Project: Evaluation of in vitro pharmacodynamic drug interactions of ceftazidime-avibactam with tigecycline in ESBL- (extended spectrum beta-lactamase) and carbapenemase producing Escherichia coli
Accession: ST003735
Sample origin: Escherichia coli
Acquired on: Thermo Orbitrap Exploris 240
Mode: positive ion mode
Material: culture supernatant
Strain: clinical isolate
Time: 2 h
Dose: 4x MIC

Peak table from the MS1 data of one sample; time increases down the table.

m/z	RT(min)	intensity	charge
72.081	10.04	6.0e6	-
104.070	10.04	5.1e6	-
269.111	10.04	3.5e6	-
446.297	10.04	3.5e6	1
248.126	10.04	1.4e6	-
72.079	10.04	1.3e6	-
624.298	10.04	7.5e5	-
258.156	10.04	6.9e5	-
533.233	10.04	6.3e5	-
493.250	10.05	7.1e6	1
537.219	10.05	1.1e6	1
229.118	10.05	9.5e5	-
515.232	10.05	7.8e5	1
285.084	10.05	6.9e5	-
334.161	10.07	4.1e6	1
475.240	10.07	2.5e6	1
580.282	10.07	1.3e6	1
269.113	10.08	3.2e6	1
179.128	10.08	1.4e6	-
167.090	10.08	1.0e6	-
313.079	10.08	6.2e5	-
190.119	10.10	2.6e6	1
90.055	10.11	5.3e6	-
150.058	10.11	5.1e6	-
291.097	10.11	4.2e6	1
118.086	10.13	7.9e6	-
74.060	10.13	1.4e6	-
414.209	10.13	1.1e6	1
458.297	10.13	8.0e5	1
751.372	10.14	1.2e6	1
175.108	10.14	1.1e6	-
388.135	10.14	1.0e6	1
398.169	10.14	8.6e5	1
358.246	10.14	7.2e5	-
304.150	10.14	6.6e5	-
179.128	10.17	2.9e6	2
106.050	10.17	2.2e6	-
587.260	10.17	1.7e6	1
110.057	10.17	7.7e5	-
60.044	10.17	6.0e5	-
104.071	10.19	4.1e6	-
270.181	10.19	3.2e6	1
191.103	10.19	2.8e6	1
345.249	10.19	2.1e6	1
410.156	10.19	9.6e5	1
457.240	10.20	1.6e6	1
561.798	10.20	1.1e6	2
590.254	10.20	6.0e5	1
118.086	10.22	7.6e6	-
568.272	10.22	4.0e6	1
291.143	10.22	2.4e6	1
269.151	10.22	1.6e6	1
354.213	10.22	6.7e5	-
244.129	10.24	8.8e6	1
90.055	10.24	5.4e6	-
346.055	10.24	1.7e6	-
112.087	10.25	6.5e5	-
272.135	10.27	3.9e6	1
251.150	10.27	3.0e6	1
156.077	10.27	2.5e6	1
390.187	10.27	2.3e6	1
247.129	10.28	7.3e6	1
286.151	10.28	2.4e6	-
387.271	10.28	1.1e6	-
385.256	10.28	7.7e5	-
331.161	10.28	7.2e5	-
269.168	10.30	1.7e6	-
245.103	10.30	1.3e6	-
269.173	10.30	9.0e5	-
270.158	10.31	3.2e6	1
555.229	10.31	1.9e6	1
271.167	10.31	1.6e6	1
516.314	10.31	1.3e6	1
412.184	10.31	8.9e5	1
568.260	10.31	8.6e5	1
245.165	10.31	6.1e5	-
515.282	10.33	1.8e6	1
513.266	10.33	7.1e5	1
502.250	10.34	4.6e6	1
489.219	10.34	3.7e6	1
578.266	10.34	3.1e6	1
246.110	10.34	1.7e6	-
70.064	10.34	1.6e6	-
591.298	10.34	1.2e6	1
100.076	10.34	1.1e6	-
356.143	10.34	8.8e5	-
343.172	10.34	6.3e5	-
70.065	10.36	6.3e6	1
267.095	10.36	1.6e6	1
536.308	10.36	1.1e6	-
755.356	10.36	9.6e5	1
460.313	10.37	6.6e6	1
420.185	10.37	6.8e5	-
475.240	10.39	1.6e6	1
322.177	10.39	7.3e5	-
118.086	10.40	7.1e6	-
256.166	10.40	2.7e6	1
168.077	10.40	2.7e6	-
525.339	10.40	2.5e6	1
120.081	10.40	1.7e6	-
